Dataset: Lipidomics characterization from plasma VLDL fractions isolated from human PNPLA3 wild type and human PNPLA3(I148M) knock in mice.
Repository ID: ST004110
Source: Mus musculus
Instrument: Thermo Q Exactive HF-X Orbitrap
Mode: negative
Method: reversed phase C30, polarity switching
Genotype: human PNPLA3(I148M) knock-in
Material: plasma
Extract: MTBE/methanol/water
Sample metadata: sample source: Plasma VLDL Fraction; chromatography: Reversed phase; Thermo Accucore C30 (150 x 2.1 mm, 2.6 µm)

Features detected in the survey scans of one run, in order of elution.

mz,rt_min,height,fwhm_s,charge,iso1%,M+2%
253.089,19.60,7.9e4,24,-,-,-
521.915,19.60,6.4e4,8,-,-,-
238.008,19.60,5.6e4,16,-,-,-
567.537,19.62,2.0e5,99,-,-,-
425.400,19.62,1.1e5,68,-,-,-
553.502,19.62,1.0e5,21,-,-,-
731.623,19.62,1.0e5,30,-,-,-
510.498,19.62,8.7e4,19,-,-,-
427.157,19.62,7.4e4,9,-,-,-
212.988,19.62,7.2e4,4,-,-,-
248.945,19.63,2.3e5,6,-,-,-
231.049,19.63,7.8e4,18,-,-,-
467.948,19.63,7.7e4,22,-,-,-
249.120,19.64,8.8e4,14,-,-,-
384.084,19.64,7.4e4,7,-,-,-
400.109,19.64,6.9e4,8,-,-,-
212.911,19.66,6.8e4,12,-,-,-
300.082,19.69,1.2e5,69,-,-,-
294.180,19.69,1.0e5,21,-,-,-
356.901,19.69,8.6e4,5,-,-,-
262.124,19.69,8.0e4,23,-,-,-
568.893,19.70,8.4e4,18,-,-,-
442.895,19.70,7.9e4,10,-,-,-
399.960,19.73,9.7e4,104,-,-,-
285.967,19.73,8.4e4,32,-,-,-
331.113,19.73,7.5e4,22,-,-,-
204.970,19.75,8.9e4,21,-,-,-
793.630,19.76,1.1e5,28,-,-,-
553.502,19.76,8.6e4,7,-,-,-
525.471,19.76,7.7e4,10,-,-,-
525.491,19.76,7.2e4,14,-,-,-
840.946,19.78,8.6e4,27,-,-,-
719.587,19.78,8.5e4,11,-,-,-
596.571,19.78,8.4e4,14,-,-,-
315.103,19.79,7.6e4,8,-,-,-
247.094,19.79,7.6e4,8,-,-,-
625.577,19.79,7.4e4,10,-,-,-
207.931,19.79,6.7e4,17,-,-,-
224.966,19.81,1.5e5,33,-,-,-
315.143,19.81,7.6e4,9,-,-,-
426.951,19.81,5.1e4,5,-,-,-
203.021,19.82,9.8e4,64,-,-,-
244.107,19.82,9.0e4,18,-,-,-
654.826,19.82,7.5e4,4,-,-,-
365.135,19.82,7.0e4,12,-,-,-
472.936,19.83,9.1e4,15,-,-,-
552.545,19.83,9.0e4,43,-,-,-
208.073,19.83,8.4e4,66,-,-,-
250.160,19.83,7.7e4,11,-,-,-
542.486,19.83,6.5e4,14,-,-,-
427.156,19.85,8.3e4,9,-,-,-
1011.874,19.85,7.7e4,11,-,-,-
581.554,19.86,1.0e5,41,-,-,-
248.827,19.86,9.1e4,8,-,-,-
245.989,19.88,8.4e4,23,-,-,-
679.662,19.89,8.9e4,14,-,-,-
212.988,19.89,7.4e4,19,-,-,-
521.915,19.91,1.0e5,15,-,-,-
421.943,19.91,9.3e4,31,-,-,-
257.126,19.92,1.0e5,39,-,-,-
607.605,19.92,9.4e4,7,-,-,-
276.104,19.92,8.5e4,11,-,-,-
457.167,19.94,7.8e4,19,-,-,-
346.997,19.94,7.2e4,6,-,-,-
367.907,19.94,7.1e4,14,-,-,-
457.389,19.97,7.8e4,17,-,-,-
203.021,19.97,7.3e4,10,-,-,-
371.169,19.97,7.0e4,7,-,-,-
466.945,19.97,6.9e4,17,-,-,-
269.140,19.97,6.6e4,14,-,-,-
278.111,19.98,1.1e5,60,-,-,-
442.895,19.98,7.3e4,16,-,-,-
225.897,20.01,9.4e4,11,-,-,-
625.577,20.01,8.9e4,16,-,-,-
468.451,20.01,7.5e4,6,-,-,-
317.966,20.02,1.2e5,45,-,-,-
212.911,20.02,9.6e4,13,-,-,-
292.090,20.02,9.1e4,20,-,-,-
486.423,20.02,7.3e4,9,-,-,-
640.810,20.02,6.8e4,7,-,-,-
397.369,20.02,6.5e4,9,-,-,-
224.965,20.04,1.5e5,10,-,-,-
743.596,20.04,1.1e5,29,-,-,-
342.053,20.04,8.8e4,5,-,-,-
253.089,20.04,8.1e4,17,-,-,-
609.585,20.04,5.6e4,8,-,-,-
538.529,20.05,1.1e5,61,-,-,-
372.127,20.05,7.6e4,28,-,-,-
594.965,20.05,6.5e4,6,-,-,-
386.130,20.07,1.0e5,21,-,-,-
458.895,20.07,7.8e4,30,-,-,-
624.603,20.07,6.5e4,6,-,-,-
249.119,20.08,8.5e4,19,-,-,-
345.983,20.08,7.0e4,10,-,-,-
383.119,20.08,5.9e4,10,-,-,-
568.893,20.10,7.9e4,15,-,-,-
208.049,20.10,7.3e4,8,-,-,-
246.978,20.11,8.5e4,23,-,-,-
514.894,20.11,7.9e4,18,-,-,-
285.909,20.11,6.4e4,7,-,-,-
